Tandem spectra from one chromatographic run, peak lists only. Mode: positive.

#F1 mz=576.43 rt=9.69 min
177.11 8
195.13 9
211.04 7
221.15 11
226.95 9
227.96 8
254.15 9
270.24 8
306.89 6
317.00 6
362.92 11
365.09 7
368.89 7
377.18 10
379.23 8
421.24 6
439.33 9
440.95 7
442.90 6
507.30 8
535.18 6
537.46 7
537.63 9
540.34 9
558.47 9
565.39 14
566.39 6
571.32 7
573.35 8
573.84 6
573.91 9
574.37 13
574.41 8
576.31 9
576.38 100
576.64 7

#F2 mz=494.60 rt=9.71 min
158.96 4
166.59 5
184.89 4
226.95 15
234.05 4
242.28 3
259.14 6
270.32 5
285.88 4
294.94 7
327.15 3
351.17 5
362.93 4
381.20 4
395.22 4
407.20 4
424.90 4
427.73 6
438.25 3
451.26 5
455.31 4
463.97 5
472.82 4
479.27 3
483.21 4
492.30 3
492.54 4
494.56 100

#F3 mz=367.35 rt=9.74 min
78.49 8
142.08 6
155.03 7
165.01 7
173.09 9
173.94 8
203.43 8
255.17 8
257.47 13
261.18 7
287.31 6
306.13 6
323.12 7
324.93 7
327.16 8
352.39 7
361.74 7
364.17 7
365.11 6
365.15 14
365.18 9
367.18 5
367.32 100

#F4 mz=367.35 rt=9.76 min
184.89 4
216.92 4
237.09 4
281.11 5
324.34 4
325.08 4
331.31 5
350.29 4
365.10 5
365.19 5
367.19 4
367.24 3
367.32 100

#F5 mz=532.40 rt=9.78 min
116.05 9
158.97 6
160.97 10
166.10 11
177.11 7
187.06 9
189.09 8
226.95 11
230.10 11
254.14 8
268.29 7
282.89 7
292.10 7
330.84 8
336.75 8
359.15 8
380.89 7
395.23 6
401.93 8
402.80 7
421.15 8
456.27 7
477.86 9
489.28 6
491.23 8
521.36 6
521.86 19
529.31 9
529.55 9
529.88 9
530.37 7
530.41 9
532.30 8
532.36 100
532.42 9
532.53 7

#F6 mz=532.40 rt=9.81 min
133.08 7
173.16 9
219.12 7
226.95 10
232.13 10
234.96 7
244.93 9
259.12 8
276.16 7
298.17 7
325.20 6
331.87 9
342.34 10
359.90 6
385.37 6
390.05 6
395.73 13
433.73 8
463.79 6
463.92 8
464.28 8
465.21 6
521.37 11
521.87 8
522.36 7
528.16 7
528.40 8
529.31 24
529.41 7
529.82 14
529.87 9
530.33 10
530.39 7
530.84 8
532.36 100
532.55 7

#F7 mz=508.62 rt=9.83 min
144.09 5
166.08 6
183.10 5
199.09 4
199.13 5
226.94 4
249.14 5
254.14 6
270.82 4
306.94 4
308.89 4
332.16 4
336.26 5
346.78 5
373.21 5
436.79 4
437.24 5
438.27 4
441.27 5
449.34 4
485.82 5
499.35 4
499.86 5
505.35 5
508.34 12
508.58 100

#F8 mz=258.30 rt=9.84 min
139.34 19
144.08 20
190.90 21
197.91 23
200.15 18
226.91 18
241.29 19
254.89 24
256.07 24
256.15 20
256.30 25
258.12 24
258.28 100

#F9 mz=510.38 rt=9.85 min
133.09 4
144.07 4
166.09 4
174.06 4
226.95 4
232.63 5
265.11 4
276.16 4
306.90 5
308.89 4
314.25 3
329.23 4
353.21 4
373.21 4
375.81 4
377.22 3
397.55 4
405.26 4
417.24 5
440.94 4
442.91 4
449.19 3
449.32 4
469.15 4
474.24 5
499.35 4
499.85 4
501.88 3
507.32 10
507.80 6
508.33 11
508.58 100
508.67 4
508.79 3
510.35 40
510.56 11

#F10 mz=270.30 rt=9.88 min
78.20 5
129.12 4
133.98 5
136.71 5
137.13 4
155.86 5
156.18 4
160.12 4
203.84 4
207.14 4
210.01 3
224.25 5
238.25 5
252.27 4
256.86 3
270.28 100

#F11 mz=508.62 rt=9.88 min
133.08 7
210.12 9
232.98 6
242.28 7
254.65 11
271.32 6
288.91 8
306.89 5
307.88 6
311.16 5
336.27 8
382.21 6
400.47 8
415.27 6
437.24 5
443.21 5
443.70 6
468.28 6
471.11 8
489.49 7
490.53 7
491.40 5
499.35 7
505.32 6
508.33 19
508.38 7
508.58 100
508.79 6

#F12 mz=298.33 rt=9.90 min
157.27 5
184.89 8
197.15 5
229.99 5
233.09 6
279.25 5
298.27 4
298.31 100

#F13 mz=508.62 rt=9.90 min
142.06 6
164.48 8
166.09 8
168.76 6
183.21 9
184.90 7
185.89 6
186.09 7
194.12 7
226.95 4
256.26 6
259.11 6
268.29 6
306.89 8
308.90 6
328.16 8
346.78 9
373.23 7
373.72 9
451.36 6
453.78 8
461.29 8
485.82 7
492.53 6
492.57 7
499.35 8
506.99 7
508.31 15
508.34 23
508.58 100

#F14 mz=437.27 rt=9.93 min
152.92 8
177.74 5
186.88 6
226.95 7
258.21 6
265.16 7
293.21 7
315.63 7
320.87 4
339.15 5
388.85 7
394.91 6
399.27 6
407.35 7
434.20 7
434.29 5
435.10 7
435.22 6
437.18 5
437.24 100

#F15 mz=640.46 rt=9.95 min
106.96 23
158.96 20
270.12 20
279.07 22
300.96 19
311.29 20
348.19 24
361.20 31
392.18 18
437.18 19
447.89 18
472.38 18
504.33 25
512.33 18
569.31 15
570.32 14
584.71 22
637.35 15
637.39 26
638.40 19
640.24 18
640.41 100

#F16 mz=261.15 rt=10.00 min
135.11 5
187.05 6
191.03 7
243.08 4
259.07 10
259.12 6
259.15 5
259.28 9
261.13 100
261.21 5

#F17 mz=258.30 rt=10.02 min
87.09 35
87.15 40
133.52 37
146.79 54
189.09 37
210.89 39
217.89 33
253.91 32
256.26 76
256.29 43
258.10 40
258.13 36
258.28 100

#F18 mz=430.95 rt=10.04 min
90.97 7
146.00 5
158.96 18
159.97 5
184.88 7
193.06 7
205.09 5
226.68 5
226.95 100
227.95 7
252.88 5
259.14 5
327.21 6
351.71 7
361.24 7
361.84 5
362.93 5
365.11 5
366.14 5
367.20 8
400.27 8
415.25 9
428.24 5
429.15 4
429.19 9
429.22 14
429.32 8
431.26 9
431.29 7

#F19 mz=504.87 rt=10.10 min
133.08 47
135.00 46
144.58 44
252.88 48
253.88 44
256.30 36
271.15 34
292.88 39
298.86 41
302.99 49
311.26 46
333.12 40
370.16 36
372.07 44
374.32 45
388.85 69
411.27 35
433.76 40
437.24 100
439.24 42
441.28 41
456.84 65
457.27 43
459.28 34
473.32 36
481.27 42
489.32 35
496.81 56
502.24 47
502.32 31
503.28 54
505.19 76

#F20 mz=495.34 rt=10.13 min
108.08 1
132.97 1
158.96 1
203.13 1
226.95 10
227.95 1
288.12 1
288.93 2
294.93 1
294.98 1
322.44 1
334.29 1
353.26 1
361.82 1
362.92 3
430.92 2
432.97 1
453.37 1
453.48 1
454.35 1
455.07 1
457.35 1
463.29 1
463.77 1
490.37 1
490.82 1
492.03 1
492.51 2
492.81 1
493.41 1
495.01 1
495.24 2
495.30 100
495.48 1
495.57 12
495.62 1

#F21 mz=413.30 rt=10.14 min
46.73 5
90.98 5
109.10 6
133.10 7
144.10 5
146.11 6
155.10 8
171.12 6
189.01 5
189.03 5
213.11 6
214.16 5
219.11 7
221.03 5
231.09 6
247.08 6
256.13 5
268.93 7
271.16 4
277.92 5
301.14 8
302.14 5
317.20 6
343.13 4
349.18 5
371.15 5
381.37 6
395.36 9
410.30 4
410.47 17
411.19 5
411.34 4
411.48 8
413.27 100

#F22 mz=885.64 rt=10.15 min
158.97 10
171.00 9
183.01 10
189.01 9
226.95 17
242.92 9
257.06 8
257.34 9
384.02 9
396.84 10
410.47 19
411.32 13
413.27 36
413.48 10
414.26 20
417.30 11
488.85 9
494.52 8
494.57 25
495.30 100
495.43 10
495.57 9
496.30 46
496.59 9
497.30 9
499.32 9
499.93 8
517.10 9
522.60 9
536.88 10
668.48 9
680.92 9
816.52 9
881.61 9
885.48 9
885.59 9

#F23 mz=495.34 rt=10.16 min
57.98 3
158.97 3
164.92 3
166.38 2
177.12 4
220.96 3
226.95 8
242.29 3
243.11 2
252.07 2
294.84 4
294.94 5
314.99 3
319.14 3
362.92 4
363.21 3
413.28 4
428.23 3
430.92 2
437.22 2
452.35 2
452.47 4
455.32 2
456.31 3
465.28 4
475.32 2
483.26 2
490.80 2
492.52 3
492.56 2
493.15 3
493.58 2
495.30 100
495.39 2
495.46 3
495.57 25

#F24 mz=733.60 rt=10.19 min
97.09 7
158.96 7
200.96 9
200.98 11
219.83 12
226.95 26
253.10 8
264.90 8
265.97 8
269.21 9
271.99 8
327.07 9
337.93 10
359.87 10
362.93 7
363.92 7
372.54 8
413.88 10
452.38 9
463.21 9
481.85 7
490.88 9
494.96 7
522.59 8
532.89 7
567.90 10
587.39 7
627.29 8
631.96 7
730.46 6
730.51 11
731.42 18
731.53 7
733.45 14
733.54 100

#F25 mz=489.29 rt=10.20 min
102.60 14
104.26 10
141.02 9
156.03 12
191.18 9
197.03 8
219.10 10
226.95 8
252.12 9
263.07 10
265.98 10
287.81 11
290.08 9
313.33 9
319.14 10
353.26 10
363.01 11
363.30 9
370.94 9
409.17 8
409.33 26
413.26 12
415.82 8
423.24 9
437.25 12
469.81 9
485.81 14
486.28 20
486.50 20
486.80 12
487.32 27
487.36 15
487.45 9
487.51 11
489.26 100
489.38 18

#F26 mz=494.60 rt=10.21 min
95.08 5
129.99 5
158.96 4
182.52 4
226.95 17
242.28 5
252.96 5
288.15 6
295.18 6
310.29 3
310.83 4
348.17 5
357.95 5
362.93 5
409.34 4
424.15 4
448.20 5
453.33 5
453.78 4
454.73 5
456.32 4
463.28 7
463.78 6
464.28 5
480.40 5
485.34 4
491.25 7
491.29 5
492.25 7
492.32 5
492.54 5
492.81 6
494.33 8
494.57 100
494.63 5

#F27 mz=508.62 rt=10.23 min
144.58 3
214.11 3
226.95 2
256.30 3
304.88 3
306.88 2
330.80 3
376.31 3
379.81 3
421.22 3
437.21 3
438.26 4
440.81 3
441.26 3
441.29 3
469.99 3
485.83 3
487.81 3
490.30 3
491.32 3
492.58 3
494.56 3
501.35 3
505.38 3
505.54 2
506.33 3
506.57 3
508.33 8
508.49 4
508.58 100
508.74 2

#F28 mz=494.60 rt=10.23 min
158.96 5
184.89 4
226.85 4
226.95 13
242.28 6
253.87 4
271.24 4
288.92 5
291.88 4
343.53 4
381.20 4
452.48 8
453.79 4
455.32 4
457.11 5
463.27 4
490.30 4
491.31 4
491.40 4
492.25 4
492.55 3
492.78 4
494.31 6
494.43 4
494.57 100
494.66 3
494.87 5

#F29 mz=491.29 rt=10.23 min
98.11 47
147.08 33
151.15 52
226.95 36
227.95 39
245.16 37
259.23 40
270.97 35
271.32 51
284.99 40
302.85 42
305.12 41
372.34 36
385.23 33
409.33 28
429.21 40
453.77 42
459.24 34
473.33 44
487.51 37
488.36 35
488.85 59
489.25 100
489.32 22
491.26 33
491.31 35
491.40 29

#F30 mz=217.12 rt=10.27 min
62.76 3
121.06 3
136.13 5
142.04 3
157.69 3
171.67 3
215.08 4
215.13 10
215.18 3
217.10 100
217.17 3

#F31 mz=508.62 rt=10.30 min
144.58 3
158.96 3
199.09 3
207.64 5
210.18 4
220.93 3
225.85 5
226.95 3
256.31 3
257.30 3
271.32 3
273.85 4
303.14 3
306.89 5
308.91 4
320.11 3
352.79 4
358.33 3
369.79 3
371.16 3
424.66 3
427.28 3
438.25 3
442.31 3
463.14 3
477.40 3
491.55 4
505.33 3
505.49 3
508.31 7
508.35 4
508.58 100
508.88 3

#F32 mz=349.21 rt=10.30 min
145.00 6
283.06 6
347.17 18
347.25 5
349.18 100
349.25 9
349.31 9

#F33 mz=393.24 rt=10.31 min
149.03 6
150.03 5
161.13 7
185.52 5
189.09 5
226.97 8
251.53 4
256.96 5
257.08 7
280.01 5
323.13 6
391.18 4
391.21 5
391.31 4
393.15 5
393.21 100
393.30 14

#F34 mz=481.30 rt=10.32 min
129.99 6
171.02 7
209.12 6
213.14 6
254.28 6
257.43 6
268.97 8
289.04 6
291.22 7
385.07 8
413.17 6
413.23 6
415.13 6
434.20 6
439.25 7
441.29 6
441.34 8
442.31 12
449.82 6
475.32 6
477.27 6
478.23 6
478.28 6
479.27 7
479.35 6
479.40 6
481.26 100
481.36 6
481.55 17

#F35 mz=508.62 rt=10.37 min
158.96 4
163.35 3
166.59 4
169.05 3
195.98 4
210.12 3
210.62 4
213.08 3
231.07 3
238.90 3
242.93 3
243.12 3
252.27 3
256.29 2
265.97 3
272.97 3
280.29 3
286.31 3
287.14 3
288.14 3
307.19 3
350.99 3
391.85 3
411.19 3
438.23 4
443.15 3
444.87 3
464.26 3
465.36 3
470.80 3
488.83 3
492.54 3
500.35 3
508.22 3
508.33 5
508.58 100

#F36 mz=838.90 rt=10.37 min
158.84 6
158.96 13
184.89 7
196.69 7
226.95 100
227.95 8
244.96 8
258.18 9
265.98 9
294.93 7
297.99 8
299.94 8
362.93 10
366.92 6
371.16 7
423.20 6
430.91 17
431.91 6
498.88 8
508.58 7
518.87 7
566.89 10
601.35 8
631.76 6
634.93 10
637.07 8
642.35 7
696.76 7
701.18 7
702.87 11
708.19 8
770.85 14
834.42 8
837.00 7
838.55 9
838.93 8

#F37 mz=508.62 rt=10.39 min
128.95 2
129.99 4
142.06 3
190.87 2
198.01 3
226.95 5
232.12 2
241.14 2
245.10 3
252.88 3
270.31 3
271.31 2
282.16 3
284.33 3
284.38 3
285.33 5
300.23 3
306.89 3
308.88 2
318.79 6
327.20 4
372.05 2
373.12 2
437.23 6
441.30 4
453.78 3
454.48 2
471.15 2
471.79 2
505.26 3
505.33 2
506.34 3
506.45 3
506.78 3
508.32 5
508.58 100

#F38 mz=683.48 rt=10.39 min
158.96 18
184.89 7
186.12 11
226.95 19
283.18 7
296.19 7
306.90 8
313.21 7
362.92 10
411.86 10
413.28 7
430.91 7
440.87 8
442.87 10
453.86 9
461.29 9
477.33 8
523.60 6
548.98 8
555.34 7
566.87 8
597.34 8
613.35 14
614.35 8
615.35 9
617.35 6
635.34 8
653.37 8
654.48 8
662.44 8
681.48 13
681.55 9
683.43 100
683.67 10

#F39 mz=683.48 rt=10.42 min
158.96 6
172.08 12
201.10 9
226.95 15
227.20 13
229.01 9
269.97 8
272.98 8
297.27 8
344.99 8
346.78 9
362.92 8
379.93 8
393.22 8
413.28 8
419.23 8
480.90 9
613.34 5
614.35 7
619.38 5
621.43 7
623.41 10
667.31 9
681.36 8
681.44 13
681.48 6
683.43 100
683.60 6

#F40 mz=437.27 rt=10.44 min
184.88 7
185.89 8
209.12 10
241.16 8
250.99 7
252.88 10
298.34 8
327.07 8
356.81 6
369.84 10
394.21 6
398.79 7
399.78 7
405.38 7
435.21 9
435.30 5
437.24 100

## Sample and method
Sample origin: Cyanobacteria
MS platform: maXis
Preparation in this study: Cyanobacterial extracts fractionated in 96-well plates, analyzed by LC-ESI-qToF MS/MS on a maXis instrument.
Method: LC-ESI-qToF MS/MS, maXis
Dataset: Cyanobacteria
